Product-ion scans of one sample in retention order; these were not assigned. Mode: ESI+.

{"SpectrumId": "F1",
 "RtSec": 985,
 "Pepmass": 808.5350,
 "msms": {"83.0511": 49,"161.0934": 28,"227.1074": 47,"247.1457": 45,"251.1066": 24,"251.1419": 44,"265.1583": 99,"275.1393": 102,"283.1696": 79,"293.1519": 331,"294.1565": 53,"311.1634": 999,"312.1660": 191,"338.1561": 25,"375.1943": 24,"393.2073": 132,"411.2177": 172,"412.2151": 41,"417.1990": 53,"473.2632": 39,"511.2689": 174,"512.2718": 54}}

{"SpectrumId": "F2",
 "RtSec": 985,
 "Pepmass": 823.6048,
 "msms": {"332.1479": 97,"334.1651": 302,"350.1599": 214,"352.1747": 999,"353.1777": 108,"374.1588": 316,"389.2102": 57,"392.1712": 256,"448.2329": 637,"449.2364": 147,"462.2844": 89,"464.2986": 263,"504.2970": 244,"505.2950": 64,"522.3077": 82,"524.3276": 51,"560.3566": 71,"634.4334": 267,"635.4330": 85,"636.4462": 88,"746.5577": 97,"823.6049": 102}}

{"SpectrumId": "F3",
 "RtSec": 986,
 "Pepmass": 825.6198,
 "msms": {"332.1478": 60,"334.1648": 267,"335.1676": 47,"350.1599": 133,"352.1751": 999,"353.1777": 202,"374.1592": 155,"392.1697": 121,"448.2328": 274,"449.2369": 109,"462.2826": 63,"464.2990": 310,"465.3036": 82,"467.2626": 57,"504.2961": 95,"576.4247": 51,"634.4313": 85,"635.4358": 45,"636.4479": 86,"746.5545": 49,"748.5698": 48,"825.6234": 77}}

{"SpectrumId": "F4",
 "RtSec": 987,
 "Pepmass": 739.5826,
 "msms": {"205.0848": 71,"223.0950": 40,"233.0802": 62,"251.0910": 929,"269.1016": 999,"306.1334": 178,"307.1365": 37,"308.1490": 643,"309.1519": 105,"311.1117": 53,"329.1232": 39,"348.1420": 85,"381.2268": 350,"404.2067": 68,"420.2741": 47,"423.2365": 47,"441.2479": 83,"493.3539": 96,"550.4133": 150,"551.4116": 50,"553.3730": 176,"665.5005": 50}}

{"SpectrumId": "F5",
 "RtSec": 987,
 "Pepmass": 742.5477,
 "msms": {"205.0855": 78,"223.0951": 38,"233.0799": 62,"251.0912": 979,"252.0945": 152,"269.1018": 999,"270.1049": 159,"308.1486": 70,"309.1521": 36,"311.1115": 101,"329.1225": 57,"381.2272": 490,"382.2298": 120,"423.2383": 47,"441.2486": 134,"442.2507": 36,"493.3536": 129,"494.3559": 44,"553.3738": 229,"554.3772": 85,"665.5003": 98,"666.5040": 39}}

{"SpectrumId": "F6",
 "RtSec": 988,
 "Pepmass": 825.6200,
 "msms": {"332.1499": 56,"334.1642": 328,"335.1696": 47,"350.1583": 108,"352.1750": 999,"353.1785": 205,"374.1607": 76,"392.1712": 71,"448.2319": 159,"449.2358": 47,"462.2849": 56,"464.3007": 349,"465.3020": 93,"467.2638": 47,"504.2976": 58,"524.3212": 51,"576.4236": 66,"634.4338": 70,"636.4449": 95,"746.5547": 37,"748.5666": 55,"825.6199": 109}}

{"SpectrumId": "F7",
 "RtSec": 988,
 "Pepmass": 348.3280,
 "msms": {"89.0407": 156,"101.0595": 134,"123.1127": 141,"133.0841": 145,"135.1190": 132,"141.0540": 143,"147.0854": 148,"153.0904": 132,"177.1673": 141,"183.1732": 136,"210.1730": 148,"227.1960": 226,"230.1372": 999,"254.1474": 143,"258.2039": 141,"278.1223": 134,"290.1608": 539,"313.2723": 612,"330.3229": 199,"331.1923": 134,"331.3036": 212,"346.3495": 145}}

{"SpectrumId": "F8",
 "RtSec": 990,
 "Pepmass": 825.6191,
 "msms": {"332.1470": 54,"334.1643": 378,"335.1667": 72,"350.1605": 91,"352.1746": 999,"353.1781": 174,"374.1591": 54,"392.1734": 56,"394.1859": 41,"412.1940": 31,"448.2328": 96,"449.2401": 40,"462.2851": 31,"464.2998": 334,"465.3044": 89,"524.3214": 66,"576.4270": 58,"634.4388": 39,"636.4452": 114,"637.4489": 44,"748.5731": 54,"825.6191": 107}}

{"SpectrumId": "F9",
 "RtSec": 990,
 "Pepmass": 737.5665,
 "msms": {"181.0488": 315,"258.1481": 138,"288.1203": 121,"302.1367": 105,"306.1330": 504,"307.1374": 110,"308.1481": 537,"324.1443": 284,"348.1425": 999,"349.1468": 196,"404.2053": 861,"405.2104": 228,"409.3833": 107,"422.2178": 258,"436.2669": 116,"438.2820": 77,"478.2791": 442,"479.2788": 120,"534.3445": 195,"548.3957": 96,"550.4067": 130,"590.4022": 138}}

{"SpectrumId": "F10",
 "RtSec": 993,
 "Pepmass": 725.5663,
 "msms": {"208.1322": 38,"250.1433": 469,"251.1453": 60,"294.1333": 999,"295.1359": 173,"296.1384": 29,"312.1444": 330,"313.1474": 60,"406.2600": 89,"407.2620": 24,"424.2689": 161,"425.2735": 42,"512.3577": 83,"513.3615": 21,"536.3963": 177,"537.3964": 64}}

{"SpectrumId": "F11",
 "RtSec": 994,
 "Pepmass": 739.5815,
 "msms": {"181.0491": 68,"251.0908": 169,"269.1012": 829,"306.1324": 218,"307.1352": 51,"308.1488": 999,"309.1514": 167,"311.1122": 137,"324.1440": 74,"326.1591": 317,"348.1436": 244,"349.1470": 68,"381.2267": 160,"404.2063": 195,"405.2087": 50,"422.2194": 65,"438.2848": 285,"439.2867": 64,"478.2805": 93,"550.4097": 145,"551.4139": 51,"553.3698": 58}}

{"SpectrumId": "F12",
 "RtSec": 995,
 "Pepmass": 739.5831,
 "msms": {"251.0908": 205,"269.1016": 999,"306.1321": 81,"308.1489": 711,"309.1514": 123,"311.1110": 59,"324.1429": 41,"326.1593": 254,"327.1622": 42,"348.1439": 97,"381.2268": 250,"404.2067": 70,"438.2855": 249,"439.2884": 70,"478.2805": 37,"493.3514": 55,"550.4095": 145,"551.4124": 52,"553.3749": 80,"662.5353": 43,"665.4985": 48,"739.5851": 34}}

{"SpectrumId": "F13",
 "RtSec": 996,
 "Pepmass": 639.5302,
 "msms": {"109.1004": 51,"165.0537": 61,"176.1066": 70,"191.1783": 113,"193.0515": 85,"203.1810": 58,"211.0592": 810,"217.1938": 60,"222.1119": 139,"229.0707": 352,"250.1073": 447,"251.1069": 53,"253.0694": 227,"268.1172": 999,"268.1534": 52,"269.1206": 131,"309.1316": 111,"341.1932": 150,"380.2426": 110,"383.2018": 55,"409.3825": 145,"453.3206": 68}}

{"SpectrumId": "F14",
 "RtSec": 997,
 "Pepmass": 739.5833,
 "msms": {"233.0806": 31,"251.0906": 347,"269.1017": 999,"306.1324": 57,"308.1491": 624,"309.1515": 115,"311.1122": 101,"326.1597": 219,"327.1624": 38,"348.1432": 81,"381.2269": 261,"404.2058": 55,"420.2728": 33,"438.2856": 215,"439.2873": 52,"441.2468": 33,"493.3524": 65,"550.4103": 128,"551.4133": 48,"553.3738": 101,"662.5349": 33,"665.5007": 45}}

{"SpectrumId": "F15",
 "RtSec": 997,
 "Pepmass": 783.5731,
 "msms": {"95.0851": 77,"189.0914": 267,"201.1269": 77,"251.0916": 111,"269.0995": 146,"275.1413": 118,"283.1611": 118,"293.1521": 441,"294.1509": 80,"311.1644": 999,"312.1661": 139,"329.1671": 138,"351.1431": 113,"393.2039": 91,"411.2126": 130,"549.3876": 210,"549.3977": 206,"567.3999": 272,"649.4445": 77,"682.4815": 80,"781.6042": 94,"783.5767": 924}}

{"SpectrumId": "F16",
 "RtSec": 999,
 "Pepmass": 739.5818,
 "msms": {"251.0905": 341,"269.1014": 937,"290.1391": 48,"306.1331": 107,"308.1484": 999,"309.1516": 181,"311.1113": 69,"324.1428": 58,"326.1588": 295,"327.1608": 59,"348.1432": 40,"381.2267": 358,"420.2734": 56,"436.2668": 44,"438.2855": 298,"439.2885": 75,"493.3517": 66,"550.4106": 175,"551.4138": 61,"553.3728": 118,"662.5372": 51,"665.4993": 47}}

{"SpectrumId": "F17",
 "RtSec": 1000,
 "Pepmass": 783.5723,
 "msms": {"175.1326": 180,"189.0921": 196,"265.1547": 131,"269.1016": 123,"283.1660": 148,"293.1505": 432,"295.1671": 135,"308.1486": 182,"311.1627": 999,"312.1641": 122,"313.1804": 170,"329.1711": 221,"339.1047": 126,"391.2111": 194,"393.2037": 108,"411.2164": 122,"567.4054": 154,"568.4022": 144,"602.4908": 106,"649.4488": 165,"781.6117": 235,"783.5767": 674}}

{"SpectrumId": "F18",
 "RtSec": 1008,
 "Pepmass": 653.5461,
 "msms": {"161.0596": 42,"179.0700": 49,"189.0540": 29,"192.1381": 24,"197.0808": 21,"207.0651": 117,"225.0763": 999,"243.0863": 347,"262.1068": 31,"264.1227": 290,"265.1253": 47,"280.1174": 41,"282.1330": 162,"283.1364": 26,"337.2017": 26,"355.2117": 287,"394.2584": 38,"467.3380": 158,"579.4623": 39}}

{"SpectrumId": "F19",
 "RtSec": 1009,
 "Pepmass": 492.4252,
 "msms": {"171.0120": 25,"223.1177": 29,"239.1088": 23,"457.3895": 77,"474.4133": 29,"475.2960": 32,"475.4002": 999,"476.3996": 390,"477.3985": 138,"478.4003": 23,"492.4247": 26}}

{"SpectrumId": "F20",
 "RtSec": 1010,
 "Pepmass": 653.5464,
 "msms": {"161.0598": 43,"179.0696": 50,"189.0542": 25,"192.1381": 20,"197.0802": 21,"207.0648": 121,"225.0761": 999,"243.0860": 324,"262.1068": 67,"264.1227": 245,"265.1253": 41,"280.1172": 84,"282.1330": 135,"283.1365": 22,"337.2002": 27,"355.2117": 255,"394.2588": 32,"467.3369": 157,"579.4626": 31}}

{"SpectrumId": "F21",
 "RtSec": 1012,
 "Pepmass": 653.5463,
 "msms": {"161.0591": 33,"179.0700": 48,"189.0537": 27,"190.1217": 28,"192.1373": 59,"207.0642": 117,"225.0755": 999,"243.0857": 378,"262.1065": 143,"263.1095": 30,"264.1225": 651,"265.1253": 110,"280.1174": 173,"281.1211": 39,"282.1329": 424,"283.1363": 68,"337.1999": 61,"355.2112": 290,"392.2432": 38,"394.2584": 85,"467.3367": 187,"579.4626": 39}}

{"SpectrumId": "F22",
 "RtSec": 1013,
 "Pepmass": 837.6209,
 "msms": {"300.1583": 24,"318.1699": 45,"328.1529": 32,"346.1646": 519,"347.1674": 113,"364.1753": 999,"365.1776": 229,"366.1818": 25,"406.1840": 53,"424.1942": 36,"476.3011": 393,"477.3038": 108,"536.3234": 88,"537.3266": 30,"588.4248": 71,"589.4282": 23,"648.4462": 138,"649.4513": 54,"760.5736": 71,"761.5897": 32,"837.6211": 131}}

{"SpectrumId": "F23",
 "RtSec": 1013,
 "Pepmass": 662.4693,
 "msms": {"95.0872": 29,"123.1148": 28,"191.1796": 72,"192.1845": 27,"207.0642": 56,"219.2056": 27,"225.0752": 449,"226.0782": 150,"227.0874": 189,"228.0939": 106,"229.0925": 47,"243.0879": 43,"339.2102": 30,"409.3802": 34,"470.3462": 44,"601.4371": 26,"643.5649": 27,"643.6003": 28,"644.5820": 37,"659.5021": 100,"660.5062": 122,"662.4693": 999}}

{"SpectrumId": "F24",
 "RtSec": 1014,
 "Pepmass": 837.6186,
 "msms": {"300.1593": 31,"318.1689": 38,"328.1552": 31,"346.1642": 562,"347.1682": 112,"364.1757": 999,"365.1771": 213,"366.1809": 34,"406.1856": 76,"424.1965": 43,"476.3011": 446,"477.3035": 125,"536.3220": 130,"537.3273": 43,"588.4261": 83,"589.4294": 29,"648.4472": 157,"649.4521": 63,"680.6153": 28,"760.5726": 75,"761.5808": 49,"837.6226": 138}}

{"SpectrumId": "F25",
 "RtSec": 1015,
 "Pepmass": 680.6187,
 "msms": {"95.0856": 93,"109.1012": 215,"123.1160": 72,"135.1180": 68,"137.1323": 99,"177.1652": 118,"191.1782": 234,"192.1848": 75,"203.1783": 80,"205.1928": 116,"217.1931": 88,"219.2095": 115,"257.2219": 78,"259.2387": 129,"271.2411": 93,"298.2748": 68,"409.3842": 999,"410.3881": 291,"662.6147": 185,"663.4568": 83,"663.6060": 65,"680.6195": 142}}

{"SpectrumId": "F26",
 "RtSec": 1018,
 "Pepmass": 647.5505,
 "msms": {"81.0733": 71,"95.0883": 88,"109.1012": 110,"123.1158": 90,"135.1159": 173,"137.1308": 63,"149.1318": 399,"163.1477": 139,"167.1028": 61,"177.1599": 110,"191.1783": 202,"193.1963": 73,"203.1791": 243,"205.1930": 233,"217.1915": 142,"219.2087": 217,"231.2100": 84,"245.2264": 110,"271.2362": 78,"299.2737": 162,"423.3947": 999,"424.4010": 267}}

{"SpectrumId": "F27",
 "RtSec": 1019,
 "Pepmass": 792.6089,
 "msms": {"121.1031": 21,"145.1018": 19,"152.1231": 18,"153.0968": 13,"155.0817": 13,"175.1445": 24,"205.1957": 18,"301.2191": 19,"313.1754": 38,"319.2245": 15,"320.1414": 39,"321.1502": 20,"349.2752": 22,"353.2225": 14,"409.3857": 41,"450.2840": 21,"451.2947": 16,"606.4156": 20,"745.6009": 13,"790.5447": 25,"790.6413": 36,"792.6113": 999}}

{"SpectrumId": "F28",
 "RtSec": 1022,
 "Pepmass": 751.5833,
 "msms": {"256.1322": 25,"274.1431": 37,"292.1535": 26,"302.1381": 58,"320.1492": 999,"321.1516": 199,"322.1533": 22,"338.1591": 252,"339.1619": 49,"432.2745": 55,"450.2846": 236,"451.2884": 64,"562.4106": 174,"563.4146": 70,"674.5341": 36,"751.5790": 22}}

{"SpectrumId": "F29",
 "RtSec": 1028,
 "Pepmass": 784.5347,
 "msms": {"83.0513": 58,"161.0953": 35,"227.1052": 35,"233.1304": 43,"247.1453": 59,"251.1419": 42,"265.1579": 135,"267.1357": 30,"275.1382": 140,"283.1700": 97,"293.1526": 424,"294.1567": 75,"311.1636": 999,"312.1659": 175,"313.1773": 65,"393.2045": 122,"394.2067": 34,"411.2167": 148,"412.2173": 45,"511.2681": 161,"512.2761": 48,"567.4069": 33}}

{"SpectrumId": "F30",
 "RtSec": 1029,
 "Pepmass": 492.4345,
 "msms": {"107.0494": 55,"149.0588": 132,"167.0689": 131,"171.0118": 33,"223.1165": 26,"239.1105": 22,"419.3509": 101,"420.3517": 27,"457.3927": 71,"458.3875": 20,"475.2976": 25,"475.4001": 999,"476.4028": 426,"477.3993": 124,"492.4299": 42}}

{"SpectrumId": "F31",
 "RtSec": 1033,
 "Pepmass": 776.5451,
 "msms": {"130.1587": 27,"149.0945": 67,"267.1730": 33,"277.1579": 34,"280.1160": 23,"285.1843": 23,"295.1683": 150,"296.1696": 27,"313.1786": 999,"314.1818": 231,"315.1830": 24,"386.1597": 26}}

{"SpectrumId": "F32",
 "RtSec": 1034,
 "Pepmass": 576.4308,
 "msms": {"113.1339": 13,"117.0705": 13,"127.0006": 52,"147.1143": 15,"206.1950": 13,"207.1208": 13,"207.2038": 24,"217.1937": 19,"231.1712": 13,"293.2812": 14,"409.3849": 16,"463.3235": 20,"464.2989": 24,"485.8090": 15,"574.4690": 18,"576.4306": 999}}

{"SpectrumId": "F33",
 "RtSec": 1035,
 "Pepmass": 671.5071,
 "msms": {"83.0249": 31,"189.0854": 17,"193.0896": 27,"211.0925": 24,"221.0795": 30,"239.0913": 637,"240.0957": 111,"276.1170": 14,"277.1252": 15,"278.1274": 16,"279.1267": 16,"281.1017": 35,"295.1371": 17,"299.1122": 16,"351.2133": 45,"369.2238": 25,"409.3851": 22,"481.3521": 79,"482.3540": 29,"558.3776": 30,"611.4801": 42,"671.5055": 999}}

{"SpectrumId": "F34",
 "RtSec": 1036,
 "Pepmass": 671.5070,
 "msms": {"189.0892": 18,"191.1791": 15,"193.0901": 18,"211.0964": 17,"221.0817": 31,"239.0900": 423,"240.0949": 55,"253.0702": 21,"277.1278": 22,"278.1271": 16,"281.0998": 69,"282.1061": 26,"299.1142": 37,"309.2046": 19,"351.2141": 22,"369.2256": 27,"409.3872": 27,"411.2448": 21,"481.3539": 73,"482.3538": 33,"611.4748": 33,"671.5053": 999}}

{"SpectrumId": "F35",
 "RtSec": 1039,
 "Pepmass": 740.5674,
 "msms": {"235.1324": 39,"263.1289": 33,"291.1208": 43,"309.1323": 999,"310.1352": 159,"409.3814": 24,"421.2566": 46,"439.2685": 45,"463.2677": 54,"481.2778": 35,"551.3942": 130,"552.3965": 41}}

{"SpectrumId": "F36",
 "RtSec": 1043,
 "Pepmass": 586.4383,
 "msms": {"191.1790": 22,"265.1793": 69,"266.1822": 22,"283.1877": 97,"284.1920": 30,"313.2688": 14,"418.2538": 18,"474.3128": 282,"475.3188": 68,"530.3768": 644,"531.3782": 215,"532.3832": 34,"586.4379": 999}}

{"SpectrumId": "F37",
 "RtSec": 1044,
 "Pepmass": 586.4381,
 "msms": {"139.0742": 47,"151.1452": 25,"191.1778": 37,"219.1728": 39,"237.1812": 20,"247.1692": 29,"265.1778": 154,"266.1829": 50,"283.1885": 281,"284.1925": 90,"285.2059": 17,"395.3135": 21,"418.2485": 18,"474.3124": 310,"475.3144": 58,"530.3774": 676,"530.4455": 23,"530.4522": 15,"531.3752": 224,"532.3862": 34,"551.5029": 31,"586.4381": 999}}

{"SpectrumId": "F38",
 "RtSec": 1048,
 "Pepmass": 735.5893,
 "msms": {"111.1160": 39,"251.1366": 32,"257.2260": 73,"279.1312": 86,"297.1820": 32,"329.2460": 58,"363.1866": 45,"363.2596": 41,"391.2581": 583,"392.2601": 119,"409.2697": 143,"409.3762": 66,"410.2708": 37,"521.3937": 999,"522.3967": 345,"605.4529": 161,"606.4557": 75,"623.4653": 68,"633.5110": 44,"651.5377": 46,"720.6888": 34,"735.5875": 429}}

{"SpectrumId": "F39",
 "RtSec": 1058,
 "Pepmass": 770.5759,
 "msms": {"267.0851": 248,"283.0805": 133,"285.0953": 529,"307.0804": 337,"325.0908": 410,"339.1410": 107,"341.1592": 472,"381.1540": 999,"382.1558": 201,"397.2214": 102,"437.2160": 625,"438.2180": 135,"453.2827": 169,"455.2275": 189,"493.2781": 95,"511.2905": 197,"567.3535": 364,"568.3567": 146,"583.4199": 252,"623.4136": 166,"679.4802": 148,"695.5476": 91}}

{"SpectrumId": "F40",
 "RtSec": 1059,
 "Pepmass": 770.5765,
 "msms": {"265.0691": 202,"267.0863": 280,"283.0789": 232,"285.0959": 586,"307.0817": 317,"325.0913": 390,"339.1412": 169,"341.1580": 408,"381.1534": 999,"382.1562": 206,"397.2224": 158,"437.2173": 603,"438.2197": 161,"451.2674": 122,"453.2830": 230,"455.2261": 205,"511.2879": 248,"567.3516": 384,"568.3555": 119,"583.4193": 290,"623.4147": 149,"679.4761": 172}}

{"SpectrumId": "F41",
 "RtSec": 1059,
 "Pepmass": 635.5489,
 "msms": {"95.0875": 154,"107.0853": 62,"109.1019": 140,"137.1326": 57,"149.1314": 220,"163.1469": 106,"175.1459": 62,"177.1631": 115,"179.1774": 59,"189.1643": 94,"191.1785": 568,"203.1797": 201,"205.1929": 401,"206.2034": 54,"217.1945": 192,"219.2068": 122,"259.2385": 52,"299.2717": 83,"407.3690": 63,"409.3807": 999,"410.3807": 172,"601.4891": 66}}

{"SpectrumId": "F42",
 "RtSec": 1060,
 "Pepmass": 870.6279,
 "msms": {"305.1004": 148,"323.1119": 999,"324.1150": 156,"379.1742": 410,"380.1729": 186,"397.1848": 300,"398.1906": 77,"435.2365": 94,"436.2329": 174,"439.1958": 137,"453.2492": 91,"509.3116": 684,"510.3131": 220,"551.3219": 80,"565.3714": 88,"621.4380": 199,"681.4567": 302,"682.4625": 113,"706.6331": 130,"793.5832": 239,"794.5824": 116,"870.6260": 194}}

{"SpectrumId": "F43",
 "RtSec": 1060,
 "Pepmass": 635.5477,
 "msms": {"95.0858": 100,"107.0853": 48,"109.1039": 115,"121.0983": 48,"135.1163": 45,"137.1319": 60,"149.1320": 195,"161.1373": 45,"163.1498": 60,"177.1630": 83,"189.1666": 46,"191.1784": 433,"203.1770": 263,"205.1934": 299,"217.1918": 131,"219.2091": 72,"229.1923": 57,"299.2768": 47,"407.3731": 48,"409.3819": 999,"410.3871": 169,"601.4965": 46}}

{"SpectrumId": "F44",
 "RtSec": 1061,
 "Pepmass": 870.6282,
 "msms": {"305.1004": 165,"323.1116": 999,"324.1157": 182,"362.1591": 89,"379.1750": 480,"380.1731": 230,"397.1845": 341,"436.2310": 209,"437.2353": 107,"439.1951": 151,"509.3109": 734,"510.3141": 212,"565.3746": 93,"569.3315": 89,"621.4344": 236,"622.4379": 87,"681.4561": 340,"682.4590": 130,"706.6389": 131,"793.5825": 238,"794.5880": 134,"870.6258": 228}}

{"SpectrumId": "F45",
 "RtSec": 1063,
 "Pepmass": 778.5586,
 "msms": {"151.1111": 59,"255.1373": 21,"267.1701": 49,"277.1586": 23,"285.1833": 23,"295.1677": 147,"296.1708": 32,"313.1784": 999,"314.1822": 224,"776.5393": 39}}

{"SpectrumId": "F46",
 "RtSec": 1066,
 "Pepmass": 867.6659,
 "msms": {"323.1109": 557,"362.1582": 471,"378.1569": 87,"379.1726": 297,"380.1690": 782,"381.1729": 150,"397.1853": 265,"434.2165": 87,"436.2325": 999,"437.2340": 256,"492.2940": 224,"493.2945": 101,"509.3087": 640,"548.3558": 151,"566.3676": 188,"621.4328": 144,"678.4943": 385,"679.4946": 180,"681.4556": 173,"790.6163": 164,"793.5796": 140,"867.6620": 249}}

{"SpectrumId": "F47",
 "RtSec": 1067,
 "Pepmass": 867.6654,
 "msms": {"323.1112": 670,"362.1575": 531,"363.1604": 92,"378.1551": 95,"379.1731": 325,"380.1680": 694,"381.1725": 150,"397.1825": 341,"434.2153": 95,"436.2319": 999,"437.2344": 219,"492.2934": 241,"509.3099": 588,"548.3578": 130,"566.3679": 150,"621.4346": 166,"678.4925": 327,"679.4976": 115,"681.4520": 112,"790.6177": 106,"793.5790": 122,"867.6635": 187}}

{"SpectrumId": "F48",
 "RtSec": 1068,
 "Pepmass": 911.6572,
 "msms": {"305.0982": 38,"323.1164": 37,"351.1075": 333,"352.1068": 51,"369.1143": 189,"390.1608": 30,"408.1626": 67,"463.2363": 22,"481.2439": 134,"482.2470": 30,"509.3048": 21,"538.2950": 22,"593.3694": 158,"594.3675": 24,"705.5057": 21,"723.4933": 28,"748.6700": 34,"835.6279": 35,"908.6890": 103,"909.6924": 272,"909.8148": 28,"911.6529": 999}}

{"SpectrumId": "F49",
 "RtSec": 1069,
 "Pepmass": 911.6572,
 "msms": {"305.0997": 64,"323.1096": 42,"333.0911": 41,"351.1050": 603,"352.1093": 83,"369.1151": 214,"370.1189": 59,"408.1668": 36,"463.2274": 62,"481.2460": 186,"482.2350": 43,"509.3009": 34,"593.3668": 214,"594.3726": 67,"705.4982": 31,"723.5012": 49,"835.6293": 63,"895.6804": 31,"895.7027": 28,"908.6932": 122,"909.6943": 313,"911.6524": 999}}

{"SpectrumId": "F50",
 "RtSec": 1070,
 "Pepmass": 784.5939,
 "msms": {"207.1021": 27,"235.0951": 121,"251.0895": 24,"279.0853": 785,"280.0879": 90,"297.0963": 440,"298.0980": 64,"353.1578": 999,"354.1615": 194,"409.2208": 198,"410.2228": 48,"437.2871": 54,"465.2846": 269,"466.2849": 75,"521.3447": 95,"522.3472": 28,"525.3037": 51,"595.4204": 408,"596.4233": 172,"651.4818": 68,"768.5826": 32,"784.5921": 28}}

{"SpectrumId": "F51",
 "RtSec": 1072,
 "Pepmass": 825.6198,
 "msms": {"83.0520": 70,"109.1025": 44,"123.0862": 41,"265.1593": 109,"275.1413": 42,"283.1665": 58,"285.1933": 46,"293.1512": 398,"295.1679": 183,"311.1605": 164,"313.1795": 999,"353.1670": 121,"355.1865": 90,"379.1349": 81,"393.2095": 281,"394.2094": 88,"409.3737": 44,"436.2330": 45,"453.2258": 47,"549.3978": 76,"823.6608": 53,"825.6202": 812}}

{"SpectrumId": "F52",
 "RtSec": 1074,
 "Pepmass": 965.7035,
 "msms": {"400.1740": 75,"418.1854": 999,"419.1888": 204,"420.1868": 29,"436.1959": 114,"474.2478": 362,"475.2522": 94,"492.2595": 486,"493.2608": 125,"530.3143": 59,"548.3192": 54,"604.3850": 458,"605.3892": 179,"606.3882": 36,"660.4459": 31,"716.5078": 120,"717.5100": 44,"776.5300": 75,"777.5366": 40,"888.6501": 51,"889.6596": 31,"965.7054": 118}}

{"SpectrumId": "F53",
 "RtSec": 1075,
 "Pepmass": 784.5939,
 "msms": {"207.1006": 46,"235.0952": 120,"279.0856": 634,"280.0891": 94,"297.0959": 535,"298.1008": 97,"336.1428": 82,"337.1458": 43,"353.1592": 999,"354.1615": 214,"392.2062": 41,"409.2210": 194,"410.2198": 72,"465.2827": 217,"466.2854": 61,"521.3464": 69,"522.3438": 38,"525.3068": 41,"595.4199": 355,"596.4228": 145,"651.4825": 61,"707.5428": 44}}

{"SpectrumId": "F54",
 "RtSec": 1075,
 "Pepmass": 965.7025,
 "msms": {"400.1736": 89,"418.1852": 999,"419.1869": 214,"436.1958": 130,"474.2475": 349,"475.2514": 90,"492.2592": 462,"493.2645": 136,"530.3104": 52,"534.2708": 31,"548.3228": 49,"604.3853": 491,"605.3860": 172,"606.3893": 30,"660.4426": 36,"716.5095": 122,"717.5098": 56,"776.5333": 80,"777.5339": 40,"888.6531": 64,"889.6638": 33,"965.7018": 109}}

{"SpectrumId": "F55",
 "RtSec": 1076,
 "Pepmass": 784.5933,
 "msms": {"207.0995": 53,"235.0952": 100,"279.0854": 529,"280.0883": 80,"297.0964": 671,"298.0987": 101,"336.1427": 68,"337.1470": 35,"353.1591": 999,"354.1621": 215,"409.2207": 186,"410.2218": 60,"465.2835": 182,"466.2872": 55,"483.2936": 56,"521.3455": 62,"522.3477": 33,"525.3046": 48,"595.4203": 358,"596.4232": 137,"651.4825": 44,"707.5470": 70}}

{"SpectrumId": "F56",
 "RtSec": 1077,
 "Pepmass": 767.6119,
 "msms": {"232.1330": 44,"250.1436": 64,"276.1207": 55,"278.1373": 310,"279.1418": 50,"294.1357": 37,"304.1165": 61,"322.1276": 999,"323.1297": 138,"334.1992": 85,"340.1373": 246,"341.1369": 55,"378.1897": 330,"379.1926": 68,"396.1999": 621,"397.2019": 134,"452.2626": 129,"508.3270": 390,"509.3291": 107,"564.3887": 123,"620.4590": 55,"621.4587": 36}}

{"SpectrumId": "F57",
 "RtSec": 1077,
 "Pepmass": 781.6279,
 "msms": {"207.1018": 54,"235.0947": 90,"246.1488": 40,"279.0848": 496,"290.1384": 56,"297.0957": 765,"334.1270": 36,"336.1433": 454,"337.1466": 91,"353.1588": 999,"354.1581": 75,"392.2052": 186,"393.2089": 43,"409.2212": 151,"410.2168": 126,"465.2822": 142,"483.2932": 55,"521.3447": 52,"522.3438": 112,"595.4194": 289,"651.4780": 37,"707.5394": 54}}

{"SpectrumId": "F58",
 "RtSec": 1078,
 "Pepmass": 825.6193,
 "msms": {"179.0879": 21,"251.1406": 16,"277.1581": 19,"295.1678": 90,"307.0789": 60,"313.1792": 696,"314.1748": 21,"325.0862": 108,"353.1613": 62,"355.1877": 61,"379.1376": 19,"437.2303": 19,"455.2218": 17,"646.6252": 31,"664.6212": 171,"665.6261": 66,"679.4919": 23,"679.5018": 22,"680.4713": 19,"822.6444": 30,"823.6616": 84,"825.6181": 999}}

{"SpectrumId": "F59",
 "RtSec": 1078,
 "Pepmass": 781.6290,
 "msms": {"207.1008": 64,"235.0961": 77,"246.1480": 49,"261.0736": 46,"279.0849": 429,"290.1371": 58,"297.0965": 999,"336.1430": 521,"337.1470": 95,"353.1584": 957,"354.1553": 82,"392.2067": 230,"393.2080": 47,"409.2201": 184,"410.2169": 170,"465.2825": 144,"483.2942": 87,"521.3450": 59,"522.3415": 144,"595.4193": 319,"651.4811": 47,"707.5465": 76}}

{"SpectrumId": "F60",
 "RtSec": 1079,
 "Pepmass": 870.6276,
 "msms": {"287.0915": 67,"305.0992": 129,"323.1122": 999,"324.1121": 165,"362.1586": 115,"379.1737": 609,"380.1729": 257,"397.1871": 127,"435.2384": 137,"436.2315": 220,"437.2364": 119,"439.1941": 270,"495.2595": 72,"509.3125": 305,"510.3134": 79,"551.3235": 104,"621.4303": 93,"681.4536": 208,"682.4623": 96,"793.5789": 269,"794.5841": 116,"870.6190": 115}}

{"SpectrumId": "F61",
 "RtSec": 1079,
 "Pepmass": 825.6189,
 "msms": {"135.1176": 18,"149.0962": 20,"267.1740": 19,"295.1693": 70,"307.0823": 60,"313.1782": 576,"325.0900": 193,"326.0940": 33,"353.1618": 21,"355.1893": 45,"373.2011": 23,"437.2139": 41,"455.2226": 28,"567.3508": 21,"646.6061": 68,"664.6225": 639,"665.6248": 231,"666.6309": 39,"679.4797": 40,"822.6588": 32,"823.6587": 77,"825.6191": 999}}

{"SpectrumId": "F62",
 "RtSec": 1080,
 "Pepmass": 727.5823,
 "msms": {"95.0868": 67,"109.0997": 58,"262.2535": 92,"263.2327": 75,"264.2669": 52,"265.2520": 79,"280.2652": 170,"282.2783": 282,"300.2889": 54,"316.2826": 50,"397.3858": 164,"398.3898": 141,"409.3747": 126,"410.3893": 63,"672.6284": 67,"690.6397": 427,"691.6382": 198,"692.6401": 64,"708.6499": 999,"709.6513": 544,"710.6476": 105,"727.5829": 163}}

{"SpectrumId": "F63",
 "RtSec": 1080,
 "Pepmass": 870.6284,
 "msms": {"305.0992": 142,"323.1102": 999,"324.1158": 170,"362.1610": 63,"379.1727": 364,"380.1749": 196,"383.1283": 72,"397.1868": 109,"435.2364": 108,"436.2316": 137,"437.2353": 77,"439.1948": 198,"495.2570": 89,"509.3075": 259,"510.3131": 92,"621.4340": 119,"681.4603": 168,"682.4595": 66,"708.6495": 61,"793.5811": 196,"794.5874": 114,"870.6233": 108}}

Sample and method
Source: Euphorbia segetalis
Mass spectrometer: Maxis II q-TOF
Preparation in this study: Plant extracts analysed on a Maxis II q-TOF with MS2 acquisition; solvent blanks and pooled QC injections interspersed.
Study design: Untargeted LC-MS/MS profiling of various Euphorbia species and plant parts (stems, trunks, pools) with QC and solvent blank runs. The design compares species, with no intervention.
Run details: material: stem
Data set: Various plant parts
Tags: Euphorbia, LC-MS
MassIVE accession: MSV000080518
